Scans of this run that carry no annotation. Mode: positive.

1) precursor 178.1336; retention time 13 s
strong (>30%): 119.0491 178.1354
medium (5-30%): 58.0656 91.0540

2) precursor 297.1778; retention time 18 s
strong (>30%): 154.0838 166.0839
medium (5-30%): 297.1781
weak (<5%): 152.0568 167.0876

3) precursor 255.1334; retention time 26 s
strong (>30%): 255.1354
medium (5-30%): 55.0547 60.0812 70.0654 84.0809 96.0807 101.0597 123.0916 124.0757 126.0549 141.0656 149.0598 153.0547 153.1025 154.0862 155.0815 164.0704 195.0647 195.1131 213.0991 237.1248 238.1081

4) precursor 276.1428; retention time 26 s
strong (>30%): 70.0654 84.0808 86.0966 128.1069 130.0861 138.0554 230.1387 258.1333
medium (5-30%): 81.0336 86.0600 88.0393 98.0599 101.0596 126.0550 130.1225 132.0654 132.1018 144.0656 144.1017 176.0823 212.1274 232.0719

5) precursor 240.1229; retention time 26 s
strong (>30%): 101.0597 240.1213
medium (5-30%): 55.0547 70.0654 83.0493 84.0809 85.0648 108.0444 110.0601 122.0600 139.0866 140.0342 140.0705 150.0548 176.1069 194.0810 194.1169 222.1122 223.1434
weak (<5%): 59.0496 87.0440 222.0741

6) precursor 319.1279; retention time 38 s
strong (>30%): 211.0865 301.1176
medium (5-30%): 223.0868 241.0973 302.1199
weak (<5%): 70.0653 86.0964 101.0600 116.0706 130.0869 146.0601 174.1131 182.0930 196.1459 201.0735 201.1023 212.0902 283.1087 301.0831

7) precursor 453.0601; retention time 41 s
strong (>30%): 264.0179 282.0279 453.0604
medium (5-30%): 236.0241 238.0389
weak (<5%): 50.0738 60.9008 81.9023 97.0173 123.0438 159.8394 265.0231 290.9109 356.6560 392.0696

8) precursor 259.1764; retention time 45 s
strong (>30%): 70.0653 84.0807 101.0598 112.0869 115.0865 116.0706 138.0371 158.0927 175.1187 175.1439 200.1279 242.1501
medium (5-30%): 60.0561 71.0495 83.0491 98.0602 117.0545 125.0601 130.0862 143.0700 199.1440 241.0641

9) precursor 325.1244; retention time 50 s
strong (>30%): 325.1265
medium (5-30%): 70.0653 77.0825 84.0810 107.1188 109.0641 130.0860 166.0609 192.1783 305.7383 307.1687

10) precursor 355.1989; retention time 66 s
strong (>30%): 236.1284 295.1765 355.1958
medium (5-30%): 207.1153 208.1335 218.1180 232.9944 270.0619 296.1488
weak (<5%): 60.8904 95.0601

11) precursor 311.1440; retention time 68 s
strong (>30%): 311.1485
medium (5-30%): 70.0654 111.0549 211.1082 231.2338
weak (<5%): 90.0216

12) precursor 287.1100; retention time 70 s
strong (>30%): 287.1136
medium (5-30%): 144.1385
weak (<5%): 116.0710 167.8653 179.0672

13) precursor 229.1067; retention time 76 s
strong (>30%): 70.0653 72.0810 85.0566 105.0532 167.0706 183.0922 185.0486 203.0589 211.0879

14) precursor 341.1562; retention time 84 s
strong (>30%): 341.1569
medium (5-30%): 85.0943 93.9510 97.9778 178.1825 239.8238

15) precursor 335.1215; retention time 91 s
strong (>30%): 275.0995 335.1205
medium (5-30%): 209.9615
weak (<5%): 118.9125

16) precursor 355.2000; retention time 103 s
strong (>30%): 355.1978
medium (5-30%): 219.1512 250.0814 323.1088

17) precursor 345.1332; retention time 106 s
strong (>30%): 191.0699 313.1068 345.1357
medium (5-30%): 131.0492 181.0496 193.0500 221.2621 225.0906 253.0860 281.7084 285.1136 313.0732 314.1135

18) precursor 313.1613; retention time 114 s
strong (>30%): 313.1627
medium (5-30%): 151.0389 196.0967
weak (<5%): 71.9836 77.0604 122.8870 193.1027

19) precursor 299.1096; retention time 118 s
strong (>30%): 299.1096
medium (5-30%): 281.1347
weak (<5%): 64.9913 90.0541 107.1052 109.0643 163.1856 165.0902 182.0812 251.1258 261.0729 282.1353

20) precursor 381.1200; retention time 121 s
strong (>30%): 53.9620 64.9129 85.0633 282.1418

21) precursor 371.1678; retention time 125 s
strong (>30%): 84.0808 100.0031 110.0714 131.0146 285.7565 352.2215

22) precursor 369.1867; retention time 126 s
strong (>30%): 369.1887
weak (<5%): 63.8984 75.9787 84.0806 106.9437 110.0706

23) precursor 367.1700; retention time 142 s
strong (>30%): 367.1724
weak (<5%): 70.8865 82.9257 84.0804 95.0489 111.0798 141.0654 161.0958 174.1117 191.0703 241.1536 245.1601 310.8536 349.1654

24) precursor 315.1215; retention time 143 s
strong (>30%): 123.0439 239.1067 255.1015 283.0961 315.1197
medium (5-30%): 102.0914 137.0599 149.0601 161.0608 179.0851 181.1017 187.0754 196.0886 199.1122 205.0861 207.0807 209.0962 211.1125 224.0824 227.1072 237.0920 297.1129

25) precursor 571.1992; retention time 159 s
strong (>30%): 571.1995
medium (5-30%): 181.0499 213.0743 357.1155
weak (<5%): 65.9795 70.0654 88.9784 92.9131 175.0368 258.7370 271.1392 361.8329 441.1400 511.1805

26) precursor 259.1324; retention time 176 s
strong (>30%): 93.0699 124.0756 139.1119 161.0597 173.0596 175.0753 215.1066 223.1117 241.1222 259.1308
medium (5-30%): 57.0340 71.0494 79.0543 81.0700 107.0856 121.1009 136.0758 149.0598 157.0647 163.0755 195.1167 199.0750

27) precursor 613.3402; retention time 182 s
strong (>30%): 613.3411
medium (5-30%): 205.0475
weak (<5%): 70.0655 232.2811 279.7551 584.7035

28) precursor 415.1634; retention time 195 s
strong (>30%): 245.0695 263.0800
medium (5-30%): 227.0590 415.1633
weak (<5%): 171.0326 209.0477 246.0732 264.0834

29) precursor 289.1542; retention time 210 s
strong (>30%): 97.0648 108.0443 122.0600 138.0913 140.1070 150.0549 164.0704 230.1172 272.1275 289.1518
medium (5-30%): 95.0856 109.0647 121.0648 135.0802 136.0757 147.1167 152.0702 161.0962 174.0911 202.1225 216.1025 244.1326

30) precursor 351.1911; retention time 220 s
strong (>30%): 164.0705 182.0812 226.0533
medium (5-30%): 124.0756 227.0561 232.1203 233.1286
weak (<5%): 93.0699 95.0853 97.0647 99.0439 101.0594 107.0858 109.0650 123.0804 125.0596 125.0960 133.1011 136.0754 149.0961 167.1067 333.2055

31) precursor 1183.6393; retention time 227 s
strong (>30%): 343.1652 344.1718
medium (5-30%): 591.3163 593.3320
weak (<5%): 345.1738 466.2340 468.2475 592.3195

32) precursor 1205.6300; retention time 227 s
strong (>30%): 202.0839 343.1646 365.1474 613.3006
medium (5-30%): 190.0838 281.1609 313.1509 321.1573 325.1535 344.1724 366.1528 490.2307 591.3140 615.3110 917.8249 922.5661 1138.4458
weak (<5%): 73.0290 367.7667

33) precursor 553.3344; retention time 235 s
strong (>30%): 553.3420
medium (5-30%): 93.0701 95.0484 97.0649 107.0854 109.0647 123.0801 125.0961 135.0807 137.0595 149.0599 153.0914 161.0592 163.1132 167.0704 181.0501 205.0868 251.1251 267.1568 309.1666 335.1846 535.3204

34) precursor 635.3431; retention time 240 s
strong (>30%): 387.1914
medium (5-30%): 346.1911 348.2066 357.1445 358.1521 388.1946 464.2180 465.2246 510.2609 511.2668
weak (<5%): 299.1384 301.1533 313.1537 333.1831 343.1646 405.2042 406.2123 421.2352 466.2314 589.3005

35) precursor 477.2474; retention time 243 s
strong (>30%): 71.0494 99.0440 125.0961 477.2414
medium (5-30%): 93.0699 95.0492 95.0856 97.0648 107.0853 109.0648 119.0855 121.0646 123.0804 137.0596 145.1012 149.0956 157.1011 161.0963 163.1118 187.1116 205.1218 459.2333

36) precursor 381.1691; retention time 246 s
strong (>30%): 81.0336 95.0491 145.0647
medium (5-30%): 67.0545 93.0698 105.0698 119.0857 125.0960 143.0854 165.0909 169.1008 181.1013 195.1166 197.1324 207.1167 223.1124 235.1119 249.1269 275.1427 317.1534 335.1631 363.1598

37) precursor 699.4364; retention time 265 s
strong (>30%): 369.1948 387.2064
medium (5-30%): 229.0738 269.1056 351.1834 370.1991
weak (<5%): 107.0853 109.0642 287.1172 333.1741

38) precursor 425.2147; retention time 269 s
strong (>30%): 425.2097
medium (5-30%): 81.0700 83.0856 93.0700 95.0855 97.1008 107.0856 109.1013 111.0440 111.0804 121.1010 123.0802 125.0961 135.0802 137.0960 149.0959 163.1115 181.1224 191.1062 213.1114 227.1274 301.1547

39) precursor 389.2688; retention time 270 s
strong (>30%): 95.0857 175.1118 353.2477 371.2593 389.2709
medium (5-30%): 55.0547 67.0546 81.0699 93.0698 97.1013 105.0698 107.0854 111.0806 119.0855 123.0803 125.0959 133.1011 135.0806 145.1010 147.1168 157.1015 159.1171

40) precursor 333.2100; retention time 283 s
strong (>30%): 81.0700 95.0855 105.0699 107.0852 145.1013 149.0959 163.1113 315.1953 333.2051
medium (5-30%): 85.0649 93.0700 97.0647 99.0439 109.0648 111.0805 121.0647 121.1011 133.1012 135.0807 161.0964 189.1277 205.1226

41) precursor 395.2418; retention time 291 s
strong (>30%): 81.0701 93.0697 95.0856 107.0856 109.1011 125.0961 133.1012 151.1116 395.2462
medium (5-30%): 55.0547 67.0546 79.0543 83.0857 85.0649 97.1012 99.0441 105.0698 119.0855 121.1010 123.0804 127.1118 149.0963

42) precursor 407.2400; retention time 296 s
strong (>30%): 407.2448
medium (5-30%): 71.0494 81.0700 85.0649 93.0699 95.0491 95.0856 99.0804 107.0857 111.0803 119.0855 121.0648 121.1011 123.0804 125.0961 127.1118 133.1013 135.0806 149.0961 159.1168 161.0962 163.1122

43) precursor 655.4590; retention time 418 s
strong (>30%): 337.1820 355.1929
medium (5-30%): 335.1660 336.1836 338.1854 356.1960
weak (<5%): 333.1514 353.1762 354.1986 373.2034 378.2097

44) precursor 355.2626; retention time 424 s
strong (>30%): 81.0700 95.0855 355.2669
medium (5-30%): 67.0545 93.0699 105.0698 107.0855 109.1012 119.0855 121.1012 133.1009 135.1167 145.1011 147.1168 159.1168 161.1323 199.1478 213.1635 215.1793 227.1797 309.2570 337.2522

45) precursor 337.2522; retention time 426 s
strong (>30%): 95.0854 319.2409 337.2502
medium (5-30%): 55.0545 67.0545 69.0702 81.0700 83.0853 93.0698 97.1007 105.0695 107.0858 109.1012 119.0854 121.1012 133.1012 135.1160 145.1009 147.1161 159.1163 255.1740 309.2568

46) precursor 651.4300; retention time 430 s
strong (>30%): 353.1774 371.1880
medium (5-30%): 351.1610 369.1702 372.1918
weak (<5%): 349.1457 352.1812 354.1820 370.1918 394.2041 651.4299

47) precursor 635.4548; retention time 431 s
strong (>30%): 337.2045 355.2156
medium (5-30%): 356.2191 373.2257 635.4563
weak (<5%): 338.2071

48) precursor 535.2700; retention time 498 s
strong (>30%): 535.2693
medium (5-30%): 71.0860 81.0701 89.0601 95.0856 155.0372 185.2251 263.1610

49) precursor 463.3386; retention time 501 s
strong (>30%): 463.3397
medium (5-30%): 54.9211 69.0704 81.0699 95.0854 105.0700 107.0853 132.0019 145.8396 181.0835 272.8975 292.2575 318.3630 368.2430 445.3280

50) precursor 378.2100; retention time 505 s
strong (>30%): 335.1662 337.1821 355.1929
medium (5-30%): 333.1517 338.1845 353.1773
weak (<5%): 67.0545 70.9704 90.9476 95.0854 109.1016 207.9355 301.8799 331.1357 336.1833 356.1975

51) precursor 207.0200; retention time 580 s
strong (>30%): 115.9640 133.9747
medium (5-30%): 165.9909 184.0018
weak (<5%): 58.9299 116.9717

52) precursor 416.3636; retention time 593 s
strong (>30%): 151.0754 416.3645
medium (5-30%): 150.0676 152.0818 177.0911 191.1067 205.1227
weak (<5%): 164.0836

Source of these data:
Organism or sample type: Homo sapiens
Mass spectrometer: Q Exactive
Study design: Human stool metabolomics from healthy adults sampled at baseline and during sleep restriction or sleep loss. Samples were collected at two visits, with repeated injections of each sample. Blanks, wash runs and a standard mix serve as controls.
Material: stool
Time: visit 2
Treatment: sleep restriction/sleep loss
Extract: ethanol-water (9:1)
Method: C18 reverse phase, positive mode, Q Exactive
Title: ONR Primary - Stool
Keywords: metabolomics, GNPS, Humans, Sleep
MassIVE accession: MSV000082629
